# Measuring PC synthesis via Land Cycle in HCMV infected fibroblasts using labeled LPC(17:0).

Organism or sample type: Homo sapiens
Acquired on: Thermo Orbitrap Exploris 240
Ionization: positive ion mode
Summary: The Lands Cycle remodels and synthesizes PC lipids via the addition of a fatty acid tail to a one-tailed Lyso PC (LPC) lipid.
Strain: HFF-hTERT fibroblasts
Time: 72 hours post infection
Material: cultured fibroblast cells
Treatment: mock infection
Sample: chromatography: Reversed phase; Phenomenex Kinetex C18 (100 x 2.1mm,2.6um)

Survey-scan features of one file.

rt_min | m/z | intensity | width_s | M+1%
7.62 | 572.4883 | 2.1e5 | 4 | -
7.62 | 731.5418 | 2.1e5 | 3 | -
7.63 | 736.5253 | 3.6e5 | 9 | -
7.63 | 893.5602 | 3.3e5 | 6 | -
7.63 | 776.5601 | 2.9e5 | 4 | -
7.63 | 771.6372 | 2.8e5 | 5 | -
7.63 | 266.2843 | 2.6e5 | 4 | -
7.63 | 381.1674 | 1.8e5 | 7 | -
7.64 | 812.5163 | 3.6e5 | 4 | -
7.64 | 738.6242 | 3.3e5 | 3 | -
7.64 | 680.4802 | 1.8e5 | 4 | -
7.65 | 838.5551 | 3.0e5 | 4 | -
7.65 | 279.1590 | 1.6e5 | 7 | -
7.66 | 644.5732 | 1.9e5 | 6 | -
7.67 | 479.3194 | 2.5e5 | 3 | -
7.68 | 564.4312 | 1.9e5 | 6 | -
7.69 | 781.5503 | 4.2e5 | 4 | -
7.69 | 653.6553 | 4.2e5 | 6 | 46
7.69 | 1491.1122 | 3.2e5 | 3 | 108
7.70 | 833.6745 | 3.1e5 | 5 | 76
7.70 | 820.6186 | 2.8e5 | 7 | -
7.70 | 849.6189 | 2.5e5 | 4 | -
7.70 | 596.5660 | 2.4e5 | 5 | -
7.70 | 838.7047 | 2.3e5 | 3 | -
7.71 | 804.5510 | 4.1e5 | 9 | 78
7.71 | 1464.1045 | 3.1e5 | 4 | -
7.71 | 1486.0833 | 2.6e5 | 3 | -
7.71 | 841.6477 | 2.6e5 | 11 | -
7.71 | 848.6150 | 2.3e5 | 7 | -
7.71 | 377.2155 | 2.1e5 | 5 | -
7.71 | 1139.8130 | 1.7e5 | 3 | -
7.71 | 853.6465 | 1.6e5 | 5 | -
7.72 | 770.5083 | 3.0e5 | 4 | -
7.72 | 830.5878 | 2.4e5 | 6 | -
7.73 | 235.1693 | 2.9e5 | 17 | -
7.73 | 789.0665 | 2.4e5 | 5 | -
7.73 | 1511.1795 | 2.0e5 | 4 | -
7.73 | 703.5726 | 1.8e5 | 4 | -
7.74 | 846.5987 | 2.4e5 | 11 | -
7.74 | 536.1653 | 2.4e5 | 8 | -
7.74 | 854.5430 | 1.6e5 | 9 | -
7.75 | 799.0989 | 3.9e5 | 9 | -
7.75 | 810.6553 | 3.1e5 | 5 | -
7.75 | 562.4101 | 2.5e5 | 14 | -
7.75 | 644.5732 | 2.3e5 | 13 | -
7.75 | 871.6093 | 1.9e5 | 6 | -
7.76 | 520.3632 | 3.4e5 | 8 | -
7.76 | 531.4448 | 3.2e5 | 14 | -
7.76 | 746.5077 | 2.7e5 | 6 | -
7.76 | 1152.8156 | 2.3e5 | 3 | -
7.77 | 859.5722 | 3.3e5 | 7 | 77
7.77 | 881.5607 | 2.5e5 | 7 | -
7.77 | 1182.7672 | 2.2e5 | 4 | -
7.77 | 855.5861 | 2.0e5 | 6 | -
7.77 | 502.4100 | 1.7e5 | 14 | -
7.77 | 805.0994 | 1.7e5 | 7 | -
7.79 | 766.5728 | 3.9e5 | 7 | -
7.80 | 865.5736 | 3.1e5 | 11 | -
7.80 | 636.5922 | 2.7e5 | 4 | -
7.80 | 802.5328 | 2.4e5 | 6 | -
7.80 | 863.5846 | 1.8e5 | 10 | -
7.80 | 560.4794 | 1.5e5 | 12 | -
7.80 | 636.5554 | 1.3e5 | 2 | -
7.81 | 937.5877 | 2.1e5 | 5 | -
7.81 | 828.5751 | 1.6e5 | 6 | -
7.83 | 742.5363 | 3.2e5 | 5 | -
7.83 | 625.2370 | 1.6e5 | 13 | -
7.83 | 755.5772 | 1.1e5 | 4 | -
7.84 | 773.6529 | 3.2e5 | 9 | -
7.84 | 369.3518 | 1.8e5 | 5 | -
7.84 | 726.5875 | 1.7e5 | 5 | -
7.84 | 339.3451 | 1.6e5 | 5 | -
7.84 | 481.4251 | 9.8e4 | 4 | -
7.85 | 654.6033 | 4.0e5 | 4 | 36
7.85 | 575.4646 | 3.6e5 | 4 | -
7.85 | 570.5092 | 3.5e5 | 5 | -
7.85 | 798.5411 | 2.8e5 | 6 | -
7.85 | 571.5134 | 2.2e5 | 4 | -
7.85 | 568.5663 | 1.9e5 | 4 | -
7.85 | 535.4721 | 1.9e5 | 5 | -
7.85 | 749.6158 | 1.7e5 | 12 | -
7.85 | 813.5461 | 1.5e5 | 14 | -
7.85 | 537.1652 | 1.1e5 | 14 | -
7.86 | 769.5922 | 2.9e5 | 15 | -
7.86 | 681.6684 | 2.6e5 | 3 | -
7.86 | 536.5396 | 2.3e5 | 5 | -
7.86 | 580.5472 | 2.1e5 | 4 | -
7.86 | 602.5281 | 2.0e5 | 5 | -
7.86 | 651.4954 | 1.4e5 | 4 | -
7.86 | 641.6554 | 1.2e5 | 2 | -
7.87 | 1110.7877 | 3.0e5 | 4 | 94
7.87 | 772.5235 | 1.7e5 | 7 | -
7.87 | 793.5979 | 1.3e5 | 3 | -
7.87 | 834.5238 | 9.0e4 | 9 | -
7.88 | 1132.7696 | 3.4e5 | 4 | 56
7.88 | 784.5232 | 2.0e5 | 10 | -
7.88 | 857.6019 | 1.9e5 | 6 | -
7.88 | 799.5444 | 1.6e5 | 6 | -
7.88 | 835.6664 | 1.5e5 | 11 | -
7.88 | 852.5705 | 1.5e5 | 9 | -
